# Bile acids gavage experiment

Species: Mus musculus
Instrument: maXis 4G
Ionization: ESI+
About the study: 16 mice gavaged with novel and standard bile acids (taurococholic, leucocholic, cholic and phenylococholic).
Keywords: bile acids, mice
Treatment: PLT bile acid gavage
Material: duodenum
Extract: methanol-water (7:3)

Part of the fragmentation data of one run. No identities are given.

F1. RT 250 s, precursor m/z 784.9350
538.2773 999
480.2757 972
481.2807 300
539.2822 265
516.2970 247
462.2639 243
498.2861 152
482.2740 93
540.2778 93
517.2969 70
463.2715 65
520.2691 60
499.2835 42
483.2811 36
337.2542 34
464.2629 31
355.2614 27
518.3022 26

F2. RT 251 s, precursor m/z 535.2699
148.0063 999
462.2649 884
480.2763 801
502.2580 738
518.2221 539
520.2667 390
337.2506 355
126.0250 353
484.2480 349
463.2688 283
481.2810 276
355.2613 221
519.2245 161
464.2683 102
498.2879 102
482.2731 97
338.2540 93
319.2411 93

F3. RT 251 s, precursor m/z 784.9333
480.2737 999
538.2787 747
481.2790 329
539.2839 247
516.2983 228
462.2646 198
498.2899 135
482.2761 100
540.2796 94
517.3011 76
520.2668 64
463.2707 56
499.2940 56
502.2580 39
355.2549 29
500.2841 28
337.2466 26
518.2966 26

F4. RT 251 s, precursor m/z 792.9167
480.2760 999
538.2797 571
481.2808 376
462.2655 375
539.2809 148
516.2986 144
482.2766 134
463.2690 131
498.2861 127
337.2515 67
540.2831 58
499.2868 47
520.2695 42
126.0255 39
517.3032 34
355.2602 30
464.2664 28
500.2163 24

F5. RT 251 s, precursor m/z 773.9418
480.2764 999
481.2791 310
462.2655 217
516.2965 163
498.2852 121
482.2745 74
463.2672 61
517.3006 54
499.2907 46
355.2621 37
126.0239 27
337.2521 25
518.2947 23
464.2750 23

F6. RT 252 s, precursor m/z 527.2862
502.2575 999
148.0047 994
480.2735 993
126.0246 872
462.2703 862
337.2538 734
520.2670 619
159.1199 447
355.2612 385
481.2799 329
463.2607 317
503.2628 272
484.2485 260
161.1314 241
338.2530 208
482.2816 208
229.1533 189
494.2440 157

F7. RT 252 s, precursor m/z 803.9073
480.2764 999
538.2776 617
462.2628 349
481.2821 290
539.2816 155
516.2933 118
498.2881 116
463.2726 100
560.2582 83
482.2744 74
540.2822 58
355.2617 51
520.2680 50
337.2540 45
499.2809 42
464.2692 40
502.2493 35
521.2720 34

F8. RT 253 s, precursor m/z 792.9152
480.2763 999
538.2782 455
481.2803 337
462.2659 320
539.2849 120
498.2865 110
463.2701 95
482.2782 88
126.0257 81
464.2721 49
516.3049 49
355.2643 49
337.2482 46
499.2905 35
500.2078 34
540.2777 31
520.2691 28
500.2878 26

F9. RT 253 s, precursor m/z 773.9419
480.2763 999
481.2799 327
498.2873 201
462.2658 194
516.2963 119
482.2784 93
463.2697 78
499.2872 49
355.2630 40
517.2994 32
126.0243 24
337.2547 22
483.2790 21

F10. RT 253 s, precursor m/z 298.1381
199.9910 999
163.9713 242
181.9796 173
218.0036 163
135.1215 73
143.0884 70
201.9913 68
173.1342 50
159.1212 43
183.1211 41
145.1070 41
119.0876 37
133.1077 35
95.0897 35
170.0546 35
157.1027 34
230.0927 33
165.9699 32

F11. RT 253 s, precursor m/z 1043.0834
480.2746 999
538.2809 466
516.2949 343
1032.5952 340
1031.5902 332
481.2795 312
498.2866 237
539.2817 181
1033.5912 113
462.2619 110
499.2908 95
482.2791 92
517.3042 83
540.2860 74
1034.5990 44
463.2684 39
519.3007 34
541.2710 28

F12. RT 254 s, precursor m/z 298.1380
199.9900 999
163.9704 512
181.9838 424
218.0007 379
143.0898 200
107.0905 138
147.1180 120
171.1214 117
263.1794 107
197.1392 103
159.1214 97
135.1224 92
133.1051 90
213.1603 88
121.1060 78
225.1626 76
85.0734 68
172.1163 68

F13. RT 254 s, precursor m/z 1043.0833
480.2777 999
538.2792 536
1031.5935 474
1032.5985 388
516.2964 317
498.2883 316
481.2833 259
539.2800 244
1033.5972 206
462.2614 125
517.2958 111
540.2806 93
482.2747 91
499.2891 82
533.3235 56
1034.5889 50
787.4266 42
500.2813 38

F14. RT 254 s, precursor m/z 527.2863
480.2776 999
284.1956 794
148.0054 619
520.2677 587
502.2582 541
462.2632 524
126.0247 440
130.0892 325
355.2618 259
521.2758 240
481.2801 231
285.1964 224
171.1148 212
522.2648 184
337.2511 181
463.2645 174
484.2461 156
498.2822 154

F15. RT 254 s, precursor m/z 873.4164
480.2744 999
572.2172 704
643.2576 619
462.2667 524
501.1779 440
388.0960 375
481.2795 261
538.2793 255
644.2656 197
482.2841 138
355.2618 131
126.0262 129
573.2206 124
337.2404 112
498.2870 112
539.2752 109
520.2693 105
756.3309 102

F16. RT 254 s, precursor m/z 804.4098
480.2755 999
481.2809 351
538.2780 314
462.2684 255
498.2880 130
463.2666 113
126.0267 104
482.2786 98
539.2812 97
355.2608 80
804.4062 54
499.2901 50
520.2714 50
337.2554 47
483.2877 42
560.2552 35
516.2893 32
465.2678 32

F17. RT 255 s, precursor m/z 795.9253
480.2758 999
538.2786 722
481.2795 317
462.2653 287
539.2825 250
498.2843 127
482.2756 114
463.2686 73
540.2866 71
355.2622 67
520.2688 58
499.2903 51
126.0253 44
337.2532 41
483.2820 37
464.2667 37
516.2985 33
500.2114 27

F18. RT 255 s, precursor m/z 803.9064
480.2749 999
481.2808 371
462.2679 322
538.2787 318
498.2890 197
482.2712 118
560.2625 106
539.2805 101
355.2627 95
463.2735 88
401.2019 82
217.1162 67
516.2980 66
126.0255 57
520.2626 55
499.2842 55
337.2489 55
516.1853 47

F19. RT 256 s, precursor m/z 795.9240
480.2756 999
538.2783 754
481.2805 308
539.2805 307
462.2667 290
498.2901 149
463.2707 135
482.2819 123
499.2892 87
126.0268 81
520.2645 56
540.2855 50
516.2967 44
337.2482 44
355.2653 44
502.2534 40
483.2763 36
533.3246 29

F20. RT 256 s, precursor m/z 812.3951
538.2797 999
480.2737 917
539.2865 348
498.2882 231
462.2645 221
481.2750 213
463.2699 170
812.3961 170
126.0272 138
540.2869 130
520.2922 117
520.2561 110
516.3020 108
757.8472 87
538.2068 84
758.8525 81
500.2108 79
472.2961 69

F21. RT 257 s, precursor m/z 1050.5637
538.2809 999
480.2772 732
539.2832 277
498.2890 264
481.2802 228
1031.5942 219
516.2952 217
1032.5994 143
499.2897 108
517.2990 86
462.2654 75
1033.5931 75
533.3192 56
482.2740 54
536.2576 50
537.2697 50
514.2787 48
516.2357 33

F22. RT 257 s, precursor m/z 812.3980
538.2823 999
480.2739 579
539.2845 407
462.2612 280
481.2819 254
520.2587 179
540.2820 141
812.4022 137
498.2926 126
503.2612 88
215.1432 82
464.2732 82
496.2792 82
554.2546 73
766.8754 71
776.3771 71
431.2266 69
804.8988 67

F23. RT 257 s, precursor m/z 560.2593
560.2603 999
558.2369 101
536.2343 82
120.0831 75
524.2422 64
233.1714 56
540.2396 50
557.2410 47
215.1336 45
185.1303 44
197.1284 44
159.1169 43
201.1266 42
217.1342 42
462.2694 42
86.1002 41
539.2169 41
173.1313 41

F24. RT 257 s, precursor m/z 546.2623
263.1384 999
480.2712 289
148.0054 276
502.2547 268
500.2131 255
534.1993 210
264.1452 203
536.2202 199
462.2707 191
203.1213 190
520.2676 188
155.0829 180
518.2200 165
503.2546 159
519.2205 142
538.2734 136
501.2237 124
355.2631 121

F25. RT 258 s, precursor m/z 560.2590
560.2615 999
558.2422 144
536.2321 79
534.1959 59
159.0932 58
554.2382 57
542.2426 55
518.2205 51
159.1225 47
242.0064 38
120.0835 34
522.2197 32
540.2302 31
543.2487 31
148.0061 30
301.1591 30
516.1978 29
239.1157 29

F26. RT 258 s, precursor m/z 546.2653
263.1403 999
148.0054 460
536.2297 307
264.1421 259
203.1215 236
480.2734 205
126.0274 202
500.2112 199
534.2009 197
519.2263 176
159.0932 150
337.2488 143
502.2478 140
535.1956 138
538.2817 129
518.2283 124
538.2473 122
129.1056 118

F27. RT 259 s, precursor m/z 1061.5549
480.2761 999
538.2791 800
498.2855 369
481.2766 310
539.2825 203
516.2960 159
1053.5652 139
482.2792 129
540.2916 122
1031.5966 119
514.2762 116
463.2672 114
533.3287 94
1032.5928 94
546.3195 89
462.2652 82
1055.5723 72
517.3040 71

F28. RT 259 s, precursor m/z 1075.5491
538.2847 999
480.2752 809
1075.5566 716
539.2798 487
560.2541 334
481.2823 282
516.2899 278
1073.5409 268
1071.5526 235
1055.5800 233
1031.6044 222
1072.5405 214
1056.5610 174
498.2953 142
1054.5879 142
1053.5435 141
560.3528 135
1054.5155 129

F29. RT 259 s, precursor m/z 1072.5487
1069.5383 999
538.2769 862
480.2761 742
1070.5409 644
1053.5574 463
539.2841 300
1072.5399 270
498.2833 244
516.2865 235
1055.5542 211
1015.5069 210
560.2609 207
561.2547 199
481.2803 197
1054.5734 184
1051.5457 178
1016.5135 163
462.2679 160

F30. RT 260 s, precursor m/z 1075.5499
560.2609 999
538.2782 908
480.2752 445
539.2837 380
561.2689 324
558.2526 252
481.2832 236
1075.5482 225
536.2598 170
520.2629 120
1073.5333 103
537.2665 102
462.2662 101
1056.5701 85
498.2857 74
1054.5485 74
540.2714 72
496.2678 71
